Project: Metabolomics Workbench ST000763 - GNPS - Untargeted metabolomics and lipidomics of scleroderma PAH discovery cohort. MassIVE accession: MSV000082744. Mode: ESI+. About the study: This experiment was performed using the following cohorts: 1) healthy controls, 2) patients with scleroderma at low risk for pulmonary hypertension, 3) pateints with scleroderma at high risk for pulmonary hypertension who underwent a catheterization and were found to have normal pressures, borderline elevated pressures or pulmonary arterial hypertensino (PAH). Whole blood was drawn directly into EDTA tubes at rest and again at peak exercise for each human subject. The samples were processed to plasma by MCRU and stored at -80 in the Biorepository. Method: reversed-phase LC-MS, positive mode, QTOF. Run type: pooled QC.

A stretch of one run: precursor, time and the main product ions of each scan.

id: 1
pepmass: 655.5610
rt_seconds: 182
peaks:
(59.0622,8)
(219.1722,5)
(402.2278,2)
(416.3413,2)
(444.3477,5)
(526.1958,4)
(581.2342,5)
(581.2648,2)
(582.2398,24)
(638.3066,100)
(655.5581,86)

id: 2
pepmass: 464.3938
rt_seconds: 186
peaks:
(74.0950,12)
(89.0626,6)
(133.0889,23)
(170.9868,27)
(183.2145,9)
(265.1540,11)
(405.2237,68)
(411.3238,27)
(423.1975,14)
(446.3760,100)
(447.3546,57)

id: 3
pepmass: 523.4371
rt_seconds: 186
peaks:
(125.1060,27)
(184.0749,80)
(185.0714,16)
(201.1610,17)
(295.1562,20)
(405.2408,24)
(470.4196,39)
(487.4327,65)
(488.4267,20)
(505.3468,27)
(505.3964,87)
(505.4388,93)
(506.4295,100)
(506.4452,40)

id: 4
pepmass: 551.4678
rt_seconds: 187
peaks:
(119.0811,3)
(137.0948,3)
(265.2162,11)
(361.2743,4)
(491.2293,5)
(491.3310,10)
(497.4238,15)
(498.2081,31)
(515.4435,39)
(533.4122,16)
(533.4606,96)
(551.4722,100)

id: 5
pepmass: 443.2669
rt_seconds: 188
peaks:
(309.2121,43)
(323.2268,100)
(383.2485,27)
(383.2856,8)

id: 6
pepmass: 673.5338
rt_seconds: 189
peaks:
(329.2425,100)
(367.2818,16)
(389.2629,4)
(613.4995,3)
(673.5308,55)

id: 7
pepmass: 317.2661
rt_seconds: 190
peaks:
(55.0603,4)
(59.0637,9)
(102.0991,18)
(196.9222,100)
(215.0973,17)
(233.1060,18)
(233.1319,36)
(253.2595,9)
(263.2275,29)
(281.2486,75)

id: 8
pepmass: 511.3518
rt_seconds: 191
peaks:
(59.0632,22)
(168.9658,1)
(185.0756,1)
(331.2097,3)
(344.2233,1)
(370.3465,2)
(473.3616,1)
(511.3495,100)

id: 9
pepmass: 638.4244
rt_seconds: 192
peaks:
(59.0623,19)
(184.0747,1)
(526.1825,1)
(580.2740,1)
(582.2300,3)
(582.2732,1)
(593.3789,1)
(621.3032,11)
(638.4267,100)

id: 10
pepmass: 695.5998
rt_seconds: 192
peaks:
(350.3099,2)
(351.3078,100)
(580.5353,17)
(635.4534,6)
(695.5963,24)

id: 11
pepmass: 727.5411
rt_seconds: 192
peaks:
(309.2110,12)
(323.2266,13)
(383.2502,6)
(443.2681,17)
(607.4961,16)
(667.5143,100)
(727.5391,8)

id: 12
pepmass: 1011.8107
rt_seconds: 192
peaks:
(383.2486,2)
(653.5134,5)
(667.5164,100)
(727.5449,14)
(951.5940,2)
(951.6213,4)
(951.7039,9)
(1011.8118,86)

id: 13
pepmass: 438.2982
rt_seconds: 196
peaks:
(113.0005,16)
(169.0263,77)
(421.2715,100)
(438.2960,23)

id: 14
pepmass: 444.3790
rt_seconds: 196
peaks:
(59.0633,35)
(260.1349,2)
(299.1690,3)
(315.1861,3)
(323.2260,4)
(324.2256,22)
(384.2615,4)
(384.2944,5)
(399.2612,2)
(409.3678,4)
(427.2338,3)
(427.3004,8)
(427.3593,3)
(444.3792,100)

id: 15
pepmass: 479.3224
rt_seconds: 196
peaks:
(59.0632,33)
(88.1136,93)
(89.1162,20)
(323.2479,4)
(443.3555,3)
(461.3357,3)
(479.3227,100)

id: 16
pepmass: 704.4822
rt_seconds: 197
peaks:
(125.0001,1)
(184.0730,19)
(314.2359,1)
(600.3311,1)
(619.4895,1)
(641.4265,2)
(641.4711,6)
(644.3098,5)
(644.4387,1)
(646.3679,1)
(662.3256,1)
(668.3727,1)
(702.2370,1)
(704.4838,100)

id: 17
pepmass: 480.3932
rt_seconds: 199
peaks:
(59.0628,17)
(88.1133,72)
(89.1167,30)
(308.3348,8)
(326.3400,5)
(338.2028,7)
(417.3676,9)
(420.2040,18)
(420.2585,4)
(421.2704,5)
(445.3588,6)
(462.3329,8)
(463.3850,6)
(480.3985,100)

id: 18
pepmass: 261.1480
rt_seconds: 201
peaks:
(98.9753,100)
(99.9799,25)
(140.0070,30)
(141.0373,45)
(159.0311,32)
(160.0427,44)

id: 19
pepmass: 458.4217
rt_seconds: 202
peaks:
(59.0645,3)
(88.1139,99)
(173.0462,5)
(395.3970,8)
(398.2773,23)
(398.2985,49)
(458.4257,100)

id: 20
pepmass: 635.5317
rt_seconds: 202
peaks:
(59.0646,30)
(184.0762,11)
(355.2134,100)
(413.2715,25)
(562.2650,20)
(575.3897,49)
(618.3175,62)
(635.5398,88)

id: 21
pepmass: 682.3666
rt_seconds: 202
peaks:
(59.0621,2)
(237.1688,1)
(353.1886,1)
(531.2568,2)
(531.2800,1)
(545.2486,1)
(581.2755,3)
(637.3402,16)
(665.3354,4)
(665.3652,1)
(682.3616,100)

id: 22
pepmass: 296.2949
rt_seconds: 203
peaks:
(59.0512,2)
(86.0971,2)
(101.0625,4)
(149.0251,21)
(154.0847,1)
(170.0544,1)
(170.0918,1)
(184.0133,1)
(213.1268,1)
(213.1530,5)
(254.1456,2)
(279.1710,8)
(279.2272,3)
(296.2959,100)

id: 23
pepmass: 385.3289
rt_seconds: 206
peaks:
(59.0633,12)
(83.0529,3)
(88.1147,5)
(88.1185,1)
(102.1293,2)
(143.1574,1)
(213.1224,3)
(367.1978,3)
(367.3014,3)
(368.1803,3)
(368.2209,1)
(385.3339,100)

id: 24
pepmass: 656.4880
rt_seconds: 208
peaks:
(88.1130,8)
(266.1763,10)
(582.2566,2)
(583.2451,14)
(593.3977,3)
(596.3846,8)
(596.4081,13)
(618.3994,2)
(638.3220,7)
(638.4155,2)
(639.3123,100)
(639.3624,5)
(639.3942,11)
(639.5226,4)

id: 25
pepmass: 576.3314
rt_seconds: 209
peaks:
(119.0859,26)
(129.0596,2)
(133.0654,7)
(243.0992,3)
(263.1304,5)
(307.1107,4)
(397.2030,18)
(411.1861,8)
(516.1733,2)
(516.2198,4)
(531.2711,100)
(559.4567,2)
(576.3332,82)

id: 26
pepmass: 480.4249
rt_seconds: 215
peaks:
(88.1130,100)
(89.1162,37)
(90.1184,4)
(239.1532,2)
(281.0494,2)
(297.0803,2)
(397.2348,3)
(420.2026,5)
(420.2543,4)
(463.1252,2)
(463.4025,15)

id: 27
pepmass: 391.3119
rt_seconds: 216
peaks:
(71.0873,3)
(113.1329,2)
(121.0290,2)
(149.0239,100)
(167.0344,12)
(279.1602,7)

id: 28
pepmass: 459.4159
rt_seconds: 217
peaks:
(59.0634,80)
(69.0463,100)
(88.1120,58)
(104.9936,22)
(175.0120,34)
(209.0096,31)
(232.1243,33)
(376.2093,52)
(399.2561,32)
(399.2842,76)
(403.2028,11)
(403.2439,22)
(424.3897,33)
(442.2046,91)

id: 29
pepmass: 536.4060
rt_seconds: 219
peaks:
(88.1138,3)
(104.1076,1)
(181.0197,1)
(184.0727,2)
(245.2247,2)
(281.0532,4)
(341.0165,1)
(399.0334,5)
(413.0799,4)
(478.2091,3)
(501.2254,1)
(536.4034,100)

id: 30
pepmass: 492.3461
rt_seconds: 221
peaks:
(60.0898,6)
(100.1122,3)
(101.1110,6)
(102.1290,100)
(149.0268,4)
(175.1153,2)
(251.0536,2)
(307.1010,22)
(363.1654,16)
(369.0233,5)
(419.2347,26)
(475.2919,19)
(475.3073,20)
(492.3393,33)

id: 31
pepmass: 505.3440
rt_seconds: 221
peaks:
(59.0642,12)
(59.0728,2)
(104.9937,2)
(115.0938,1)
(133.0671,5)
(488.2829,4)
(496.8726,9)
(505.3366,100)

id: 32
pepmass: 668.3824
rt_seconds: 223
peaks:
(165.0322,2)
(353.1837,6)
(595.2728,4)
(595.2977,11)
(608.3749,2)
(651.3587,100)
(668.3832,25)

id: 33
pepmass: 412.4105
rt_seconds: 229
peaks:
(69.0720,3)
(88.1121,20)
(100.1139,10)
(109.1016,3)
(193.1946,3)
(233.2178,4)
(311.1716,4)
(325.2083,3)
(325.2840,15)
(335.3476,3)
(345.2989,5)
(377.3371,8)
(395.3016,6)
(395.3891,100)

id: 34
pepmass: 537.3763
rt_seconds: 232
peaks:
(129.0577,7)
(147.0617,6)
(239.2382,6)
(281.0406,5)
(281.0610,6)
(282.0484,11)
(385.2934,54)
(403.3043,39)
(477.2080,8)
(504.1000,4)
(519.3497,4)
(520.1358,4)
(520.4320,6)
(537.3773,100)

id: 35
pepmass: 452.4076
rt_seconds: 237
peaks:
(88.1130,4)
(89.0632,3)
(121.1014,4)
(131.0847,3)
(135.1185,4)
(156.1375,4)
(174.1490,6)
(239.1468,12)
(305.2443,7)
(319.2669,3)
(393.2923,3)
(417.3705,100)
(434.3813,4)
(435.3842,63)

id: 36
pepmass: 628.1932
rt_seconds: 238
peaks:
(73.0492,3)
(207.0338,5)
(223.0638,31)
(241.0787,5)
(266.9990,27)
(281.0520,25)
(297.0782,7)
(341.0187,21)
(355.0695,87)
(371.1017,100)
(429.0928,21)
(445.1196,36)
(593.1474,7)
(628.1976,70)

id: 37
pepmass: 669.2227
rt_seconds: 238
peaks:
(59.0644,8)
(219.1758,100)
(279.0901,9)
(540.3133,6)
(596.3597,27)
(596.3838,4)
(606.9886,2)
(669.2219,19)

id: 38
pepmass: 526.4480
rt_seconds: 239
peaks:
(88.1131,100)
(89.0629,7)
(133.0885,14)
(327.2013,17)
(341.1652,32)
(341.1852,51)
(413.2611,10)
(413.2784,10)
(441.3448,10)
(509.2022,24)
(509.3811,16)
(509.4113,22)

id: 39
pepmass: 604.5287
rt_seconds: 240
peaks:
(100.1092,16)
(197.1346,23)
(214.1537,60)
(214.2531,32)
(267.1365,27)
(325.1951,20)
(325.2168,59)
(413.2648,100)

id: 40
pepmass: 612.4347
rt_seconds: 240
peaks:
(279.2331,11)
(281.2538,7)
(297.2402,11)
(332.1577,10)
(334.1773,5)
(413.2784,7)
(457.0063,5)
(492.2245,6)
(553.3590,35)
(571.3940,29)
(577.4758,16)
(595.3996,8)
(595.4932,22)
(612.4361,100)

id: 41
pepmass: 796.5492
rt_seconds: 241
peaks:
(184.0727,19)
(613.4780,3)
(737.4769,4)
(778.5339,77)
(796.5424,100)

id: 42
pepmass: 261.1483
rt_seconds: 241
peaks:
(98.9742,100)
(99.9789,9)
(140.0005,4)
(160.0373,5)
(201.0610,26)

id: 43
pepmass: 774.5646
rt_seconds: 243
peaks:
(184.0737,23)
(414.2678,2)
(714.3879,2)
(756.5519,74)
(756.5959,5)
(774.5552,100)

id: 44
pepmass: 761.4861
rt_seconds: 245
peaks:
(179.1071,4)
(219.1749,91)
(688.3939,3)
(744.4579,10)
(761.4837,100)

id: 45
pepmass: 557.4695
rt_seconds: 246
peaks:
(59.0618,6)
(167.1532,10)
(371.2259,67)
(372.2280,25)
(401.3963,5)
(413.2692,30)
(414.2973,44)
(419.4203,25)
(419.4466,28)
(437.2579,20)
(437.4353,43)
(497.2803,48)
(539.4703,6)
(557.4778,100)

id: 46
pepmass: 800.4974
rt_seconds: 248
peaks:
(59.0631,3)
(102.1293,2)
(149.0235,6)
(150.0266,2)
(167.0333,3)
(184.0711,19)
(391.2878,10)
(392.2893,18)
(393.2916,12)
(409.3387,3)
(414.2669,2)
(782.5661,100)
(800.4966,90)

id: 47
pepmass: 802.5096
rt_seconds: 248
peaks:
(59.0641,5)
(184.0763,10)
(327.1940,2)
(412.4164,3)
(413.2688,1)
(742.3958,3)
(743.3749,2)
(743.4980,2)
(767.4975,3)
(784.5717,26)
(785.3442,2)
(785.4807,4)
(785.5242,2)
(802.5075,100)

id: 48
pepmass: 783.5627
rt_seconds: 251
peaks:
(351.2520,3)
(393.2980,100)
(393.3336,5)
(393.3872,2)
(413.2628,46)
(663.5621,5)
(723.4473,4)
(747.4785,2)
(765.5427,5)
(766.4319,2)
(766.5815,2)
(783.5657,56)

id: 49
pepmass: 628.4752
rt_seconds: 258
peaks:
(119.0859,5)
(133.0634,1)
(135.0801,1)
(177.0910,20)
(238.1526,2)
(281.1427,1)
(355.0750,1)
(371.1028,1)
(414.2748,1)
(415.2361,3)
(477.3618,1)
(485.3491,1)
(611.4297,36)
(628.4748,100)

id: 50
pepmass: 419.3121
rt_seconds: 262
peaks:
(57.0736,7)
(71.0881,15)
(85.1034,7)
(88.1144,7)
(127.1499,17)
(149.0234,63)
(184.0715,7)
(252.2417,11)
(275.1656,18)
(293.1735,12)
(293.1866,7)
(336.2281,8)
(363.1671,10)
(419.3152,100)

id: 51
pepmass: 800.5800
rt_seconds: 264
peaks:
(184.0735,18)
(782.5661,100)
(800.5721,62)

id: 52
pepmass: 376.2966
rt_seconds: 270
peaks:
(88.1159,15)
(256.9647,21)
(341.2936,3)
(376.2979,100)

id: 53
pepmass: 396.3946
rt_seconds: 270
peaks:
(59.0636,100)
(88.1104,5)
(101.0561,4)
(184.1758,8)
(185.1549,15)
(295.1357,2)
(338.3427,12)
(351.3453,3)

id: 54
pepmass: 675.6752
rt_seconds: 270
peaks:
(184.0728,75)
(185.0804,17)
(186.0778,9)
(321.3065,4)
(338.3393,100)
(615.4080,2)
(616.1760,4)

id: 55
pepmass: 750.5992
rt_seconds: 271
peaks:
(184.0690,3)
(360.3224,3)
(413.2651,100)

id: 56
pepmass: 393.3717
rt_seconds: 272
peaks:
(57.0758,4)
(67.0561,4)
(71.0890,7)
(109.1008,9)
(113.1388,3)
(149.0230,91)
(150.0274,100)
(151.0286,52)
(167.0358,9)
(168.0378,11)
(169.0378,11)
(263.1555,4)
(280.1625,9)
(281.1630,10)

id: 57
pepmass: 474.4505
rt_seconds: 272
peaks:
(147.0206,9)
(147.1173,2)
(148.0247,3)
(148.1199,2)
(165.0316,4)
(210.9943,2)
(229.0041,3)
(305.0337,2)
(306.0368,3)
(361.0955,4)
(362.1005,7)
(417.1606,19)
(418.1643,100)

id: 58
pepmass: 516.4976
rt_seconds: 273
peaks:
(85.1077,5)
(88.1145,100)
(141.0857,8)
(191.1060,7)
(213.1136,8)
(214.1141,8)
(327.2555,16)
(391.2755,4)
(413.2546,11)
(467.4122,15)
(480.4150,8)
(481.3606,12)
(499.3734,8)
(516.4902,76)

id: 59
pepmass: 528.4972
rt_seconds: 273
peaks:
(59.0620,6)
(83.0853,9)
(88.1142,15)
(100.1154,42)
(323.2253,27)
(324.2346,31)
(341.1818,5)
(414.9449,10)
(469.3595,16)
(475.4537,38)
(479.3792,11)
(487.3790,45)
(528.5023,100)

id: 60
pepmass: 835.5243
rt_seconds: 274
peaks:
(219.1781,38)
(417.1595,88)
(418.1611,100)
(419.1624,98)
(592.2501,24)
(593.2648,85)
(594.2705,67)
(650.3344,42)
(706.3729,74)
(715.4603,34)
(762.4487,31)
(775.4287,34)
(817.5297,51)
(818.5023,63)

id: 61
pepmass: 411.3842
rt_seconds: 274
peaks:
(57.0716,12)
(67.0566,31)
(88.1110,45)
(109.1031,100)
(127.1110,40)
(149.0247,19)
(151.0311,29)
(267.2651,29)
(310.1792,31)
(327.1590,21)
(351.2536,37)
(353.2563,15)
(393.3666,51)
(394.2993,24)

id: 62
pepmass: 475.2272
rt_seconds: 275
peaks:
(147.0190,7)
(148.0276,4)
(215.1419,4)
(223.0512,4)
(271.2028,6)
(279.1163,4)
(305.0302,5)
(335.1745,11)
(361.0970,8)
(363.1051,5)
(417.1609,20)
(418.1622,35)
(419.1644,100)
(475.2275,56)

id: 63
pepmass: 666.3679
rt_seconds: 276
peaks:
(335.1747,3)
(433.1546,3)
(453.1219,3)
(509.1830,12)
(565.2466,9)
(621.3094,100)
(666.3672,92)

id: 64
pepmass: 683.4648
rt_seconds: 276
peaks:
(279.1153,2)
(454.1239,4)
(455.1259,3)
(500.4398,5)
(509.1839,2)
(510.1887,8)
(511.1902,10)
(566.2540,5)
(567.2531,16)
(621.3137,5)
(622.3127,17)
(623.3154,100)
(624.4321,8)
(683.4565,10)

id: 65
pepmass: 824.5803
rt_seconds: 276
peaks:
(184.0734,22)
(806.5645,100)
(824.5763,75)

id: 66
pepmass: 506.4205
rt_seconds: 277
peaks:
(88.1133,73)
(200.9313,3)
(227.2038,1)
(321.0291,11)
(377.0993,24)
(377.1965,13)
(433.1535,14)
(433.2376,25)
(446.3661,14)
(471.3274,2)
(489.2182,20)
(489.3049,7)
(489.3187,13)
(506.4234,100)

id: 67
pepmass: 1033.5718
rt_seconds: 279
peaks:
(413.2665,42)
(621.3186,2)
(643.2920,83)
(1033.5690,100)

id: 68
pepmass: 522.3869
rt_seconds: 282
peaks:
(184.0780,2)
(350.3792,34)
(368.3863,10)
(448.3555,6)
(504.3808,13)
(522.3906,100)

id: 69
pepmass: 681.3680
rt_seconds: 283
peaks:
(223.0532,4)
(271.2066,5)
(279.1156,6)
(335.1782,10)
(453.1236,10)
(509.1858,35)
(565.2487,34)
(621.3096,100)
(622.3162,2)
(681.3734,10)

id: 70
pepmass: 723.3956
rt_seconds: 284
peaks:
(60.0835,2)
(101.1078,3)
(102.1284,98)
(103.0865,4)
(103.1319,19)
(509.1859,3)
(510.1884,5)
(566.2554,3)
(621.3099,16)
(622.3117,100)

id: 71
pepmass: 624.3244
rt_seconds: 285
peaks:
(223.0506,2)
(224.0579,1)
(280.1197,3)
(281.1243,2)
(336.1854,2)
(337.1818,2)
(455.1283,3)
(456.1364,3)
(510.1894,2)
(511.1917,10)
(512.1954,13)
(567.2581,4)
(568.2562,15)
(624.3185,100)

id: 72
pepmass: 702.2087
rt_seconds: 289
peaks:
(184.0742,57)
(223.0596,15)
(267.0017,16)
(281.0504,18)
(297.0830,11)
(341.0185,25)
(355.0694,47)
(371.1046,49)
(429.0952,39)
(445.1208,19)
(643.2945,20)
(644.2968,66)
(667.1768,17)
(702.2098,100)

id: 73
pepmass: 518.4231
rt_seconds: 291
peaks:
(55.0597,1)
(88.1145,9)
(100.1142,34)
(128.0732,2)
(324.2338,4)
(342.0147,2)
(369.3414,2)
(458.2740,17)
(459.2479,14)
(473.3268,1)
(483.3700,5)
(500.3524,1)
(509.7936,3)
(518.4166,100)

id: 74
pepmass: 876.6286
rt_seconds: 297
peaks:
(88.1152,2)
(413.2661,61)
(414.2706,43)
(485.3738,6)
(486.3695,3)
(534.5032,3)
(599.5059,81)
(696.5486,2)
(858.5899,4)
(858.6229,3)
(859.5053,5)
(859.5375,8)
(876.6279,100)

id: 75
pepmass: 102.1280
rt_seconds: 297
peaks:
(58.0692,5)
(60.0478,40)
(60.0845,24)
(74.0979,2)
(102.1298,100)

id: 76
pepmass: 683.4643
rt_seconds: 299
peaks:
(59.0646,6)
(293.1312,2)
(413.2538,3)
(510.1921,9)
(511.1902,9)
(579.5274,3)
(610.2925,4)
(622.2941,2)
(622.3177,15)
(623.3160,75)
(623.3709,4)
(624.4952,6)
(627.3886,2)
(683.4661,100)

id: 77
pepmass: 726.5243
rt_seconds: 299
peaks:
(88.1136,12)
(125.0003,3)
(184.0730,100)
(185.0765,15)
(335.1265,3)
(336.1351,7)
(414.2629,5)
(514.4550,12)
(638.4319,3)
(638.4579,13)
(685.2066,12)
(685.2501,8)
(697.5220,58)
(698.5183,4)

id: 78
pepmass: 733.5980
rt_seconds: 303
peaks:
(184.0737,29)
(675.5447,100)
(733.5983,14)

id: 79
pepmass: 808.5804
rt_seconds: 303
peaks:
(184.0729,15)
(308.2995,2)
(309.2855,1)
(625.5192,1)
(649.4895,1)
(662.4722,3)
(663.4682,5)
(697.5305,3)
(698.5397,2)
(749.5023,2)
(749.5312,2)
(777.4817,1)
(790.5741,31)
(808.5787,100)

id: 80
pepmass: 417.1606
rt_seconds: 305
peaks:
(147.0155,3)
(147.1211,13)
(165.0297,2)
(223.0594,17)
(228.9939,3)
(229.0114,3)
(271.1969,3)
(279.1126,10)
(287.0289,3)
(305.0349,8)
(335.1759,13)
(357.2513,12)
(361.1029,9)
(417.1617,100)

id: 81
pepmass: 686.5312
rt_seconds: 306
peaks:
(88.1164,3)
(121.1078,4)
(184.0746,34)
(413.2522,4)
(514.4506,29)
(638.4443,38)
(645.2916,7)
(645.3160,4)
(669.4000,5)
(675.5433,100)
(686.5277,32)

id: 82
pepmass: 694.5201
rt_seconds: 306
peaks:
(74.0977,2)
(474.4687,3)
(492.4785,3)
(579.5358,100)
(654.4177,4)
(677.5056,6)
(694.5253,63)

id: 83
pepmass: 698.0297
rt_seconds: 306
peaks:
(146.9797,4)
(474.4803,6)
(514.4631,61)
(515.4641,37)
(638.1550,2)
(638.4493,100)
(639.4530,77)
(698.0372,10)

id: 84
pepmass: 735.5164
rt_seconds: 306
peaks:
(184.0740,82)
(185.0749,21)
(415.3076,6)
(514.4554,49)
(552.4720,61)
(617.1835,23)
(676.4666,98)
(676.5544,16)
(677.5419,100)
(697.5357,41)
(705.5095,24)

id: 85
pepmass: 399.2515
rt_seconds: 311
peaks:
(59.0617,8)
(88.1147,2)
(162.9497,17)
(199.0735,13)
(256.9595,16)
(262.2580,6)
(299.1669,25)
(299.1819,3)
(338.9579,9)
(338.9749,5)
(370.2576,54)
(399.2560,100)

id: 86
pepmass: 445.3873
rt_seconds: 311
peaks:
(137.0683,6)
(139.0725,11)
(165.0902,6)
(167.0792,12)
(203.1024,20)
(289.2981,16)
(307.2934,42)
(319.3056,25)
(399.3637,66)
(403.3524,100)
(417.3808,39)
(427.3635,49)
(428.3586,24)
(428.3751,44)

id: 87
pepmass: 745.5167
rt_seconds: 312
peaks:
(540.4731,3)
(642.4212,10)
(701.5684,3)
(713.4905,100)
(745.5180,23)

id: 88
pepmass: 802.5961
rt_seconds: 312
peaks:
(184.0723,25)
(664.4526,2)
(701.5529,6)
(702.5702,3)
(723.5427,5)
(740.5174,3)
(784.5850,100)
(802.5907,69)

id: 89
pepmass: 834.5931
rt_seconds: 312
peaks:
(184.0749,14)
(236.2449,5)
(492.4713,27)
(510.4967,6)
(651.5042,14)
(703.5585,8)
(723.5544,9)
(775.5346,15)
(776.5477,7)
(776.5825,4)
(816.5612,7)
(816.5842,26)
(817.5320,9)
(834.5897,100)

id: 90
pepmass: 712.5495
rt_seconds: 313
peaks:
(184.0722,43)
(500.4832,2)
(540.4737,24)
(664.4702,34)
(683.5447,2)
(695.5292,4)
(701.5580,100)
(702.5633,5)

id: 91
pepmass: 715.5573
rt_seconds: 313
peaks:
(184.0744,21)
(524.5089,26)
(540.4697,25)
(648.4937,49)
(664.4793,15)
(707.5581,100)
